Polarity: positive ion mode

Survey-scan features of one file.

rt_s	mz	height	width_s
630	699.348	9.5e1	12
635	518.314	1.9e2	28
635	353.265	7.1e1	5
649	353.262	7.7e1	13
656	158.960	1.1e2	5
667	158.959	9.5e1	62
667	520.326	7.5e1	5
671	520.334	8.3e1	8
680	158.962	8.3e1	5
683	478.284	1.8e2	18
686	520.330	4.5e2	25
687	353.261	7.4e1	6
688	521.335	1.4e2	25
693	537.291	6.7e1	14
696	353.264	6.9e1	17
699	141.963	6.7e1	5
700	478.289	1.5e2	6
715	141.961	6.8e1	5
716	158.958	7.1e1	4
719	357.254	8.7e1	4
720	401.283	8.9e1	10
723	357.256	9.9e1	13
729	158.963	6.6e1	4
730	496.331	1.2e2	17
732	401.282	9.1e1	10
746	522.346	6.6e1	15
757	139.986	7.3e1	60
757	141.960	6.6e1	5
791	139.987	6.8e1	14
819	143.959	7.2e1	20
821	184.984	6.9e1	16
832	143.957	6.7e1	20
832	141.973	6.9e1	4
854	184.983	7.7e1	32
856	465.252	6.8e1	21
863	182.963	7.5e1	16
864	184.984	7.4e1	9
874	184.985	7.4e1	10
877	182.961	7.7e1	9
885	447.248	6.6e1	16
892	505.248	6.6e1	15
894	243.884	7.1e1	10
903	141.976	1.0e2	7
904	140.992	1.1e2	24
905	182.960	9.8e1	26
908	223.987	6.7e1	22
909	243.884	7.7e1	6
910	184.983	1.3e2	44
911	100.506	2.2e2	50
911	550.524	6.7e1	10
912	141.979	1.2e2	10
913	538.519	7.8e1	4
914	186.979	6.7e1	28
914	113.013	8.9e1	41
915	111.014	7.9e2	62
915	112.013	4.2e2	54
915	139.986	2.0e2	53
916	143.958	1.3e2	52
916	140.993	9.9e1	23
916	534.491	7.0e1	7
917	524.506	7.2e1	7
918	145.957	6.9e1	7
919	111.519	1.5e2	44
919	578.555	7.3e1	18
919	593.263	9.7e1	4
919	552.537	8.0e1	14
920	112.515	9.9e1	40
920	550.532	8.7e1	4
920	564.543	8.5e1	9
920	243.881	6.7e1	10
921	144.981	7.4e1	31
921	520.483	7.2e1	16
921	622.619	6.6e1	4
921	182.959	9.7e1	11
921	580.567	6.8e1	9
922	141.979	1.1e2	14
922	522.495	7.8e1	31
923	620.604	7.2e1	6
923	554.557	7.2e1	19
924	524.510	8.4e1	17
925	157.082	6.6e1	29
926	606.580	6.8e1	5
927	526.532	6.6e1	6
928	522.494	8.0e1	7
929	590.557	8.5e1	9
929	588.535	6.7e1	5
930	540.547	7.9e1	10
930	576.547	8.6e1	6
930	548.505	7.7e1	3
931	534.496	7.2e1	35
931	574.521	7.2e1	15
932	596.588	6.9e1	4
933	560.515	6.7e1	9
934	510.496	8.9e1	19
934	536.511	9.8e1	48
934	596.600	6.8e1	8
936	538.524	1.0e2	37
936	594.587	8.5e1	11
936	522.498	8.3e1	19
936	622.612	6.8e1	4
936	566.556	1.1e2	24
937	620.601	8.2e1	10
938	554.551	1.0e2	14
938	526.525	8.5e1	16
938	384.345	6.6e1	4
939	588.543	7.2e1	27
939	554.560	8.8e1	9
941	590.560	9.9e1	21
941	592.575	1.0e2	29
941	604.574	9.7e1	22
941	534.499	7.8e1	13
942	406.324	3.9e2	11
942	338.338	2.2e2	11
942	550.526	1.1e2	21
942	140.993	6.9e1	19
943	184.983	9.1e1	10
943	566.556	1.3e2	61
943	594.592	8.9e1	8
945	548.510	8.8e1	8
945	634.619	7.6e1	21
946	648.635	7.0e1	10
946	632.593	6.7e1	4
946	650.645	6.6e1	16
947	552.543	1.2e2	26
947	588.541	7.6e1	25
947	562.526	1.0e2	44
948	564.541	1.3e2	37
949	524.509	9.0e1	15
949	568.571	9.0e1	19
949	594.584	9.9e1	10
949	622.616	7.8e1	13
950	576.547	9.2e1	6
950	624.622	6.9e1	6
950	552.536	1.3e2	17
950	582.589	7.2e1	16
951	604.571	9.6e1	27
951	534.494	7.1e1	25
951	578.559	1.3e2	19
951	554.556	1.0e2	21
951	582.578	8.6e1	8
951	526.529	7.2e1	7
951	662.648	6.7e1	45
952	550.524	1.0e2	14
952	536.512	8.6e1	39
952	606.588	1.0e2	33
952	610.617	7.0e1	22
953	590.551	9.5e1	6
953	562.524	9.2e1	17
954	602.559	8.1e1	17
954	538.526	9.4e1	21
954	634.609	9.1e1	8
955	622.620	8.9e1	11
955	524.514	8.0e1	3
955	616.579	7.4e1	4
955	526.520	7.0e1	8
955	650.647	6.7e1	6
955	580.573	1.2e2	49
955	604.577	9.6e1	5
956	590.558	9.4e1	4
956	648.634	7.6e1	6
956	548.509	8.1e1	6
957	602.551	8.4e1	4
957	592.570	1.3e2	39
957	620.600	9.7e1	26
957	634.618	9.4e1	16
957	630.591	6.8e1	29
958	618.582	8.9e1	9
958	144.980	7.9e1	24
958	632.597	7.8e1	5
959	590.551	1.0e2	4
959	284.290	7.7e1	6
960	606.589	1.1e2	13
960	608.612	8.3e1	4
960	576.545	9.4e1	8
961	579.558	6.7e1	19
961	632.610	8.6e1	5
961	540.547	8.4e1	3
962	552.544	1.1e2	9
962	548.517	8.1e1	4
963	310.306	4.5e2	5
963	576.539	1.0e2	45
963	568.574	9.0e1	13
964	636.633	8.3e1	48
964	610.613	7.4e1	4
964	638.635	6.7e1	8
965	610.623	7.1e1	13
965	548.505	6.9e1	6
965	540.535	8.1e1	3
966	582.578	8.5e1	7
966	596.593	7.6e1	7
966	552.540	1.1e2	9
966	226.950	8.3e1	22
967	618.592	8.4e1	14
967	593.578	6.6e1	10
968	632.605	8.4e1	8
968	616.568	7.6e1	45
969	582.586	9.8e1	21
969	101.069	1.1e2	43
969	540.540	7.7e1	9
970	578.560	1.2e2	7
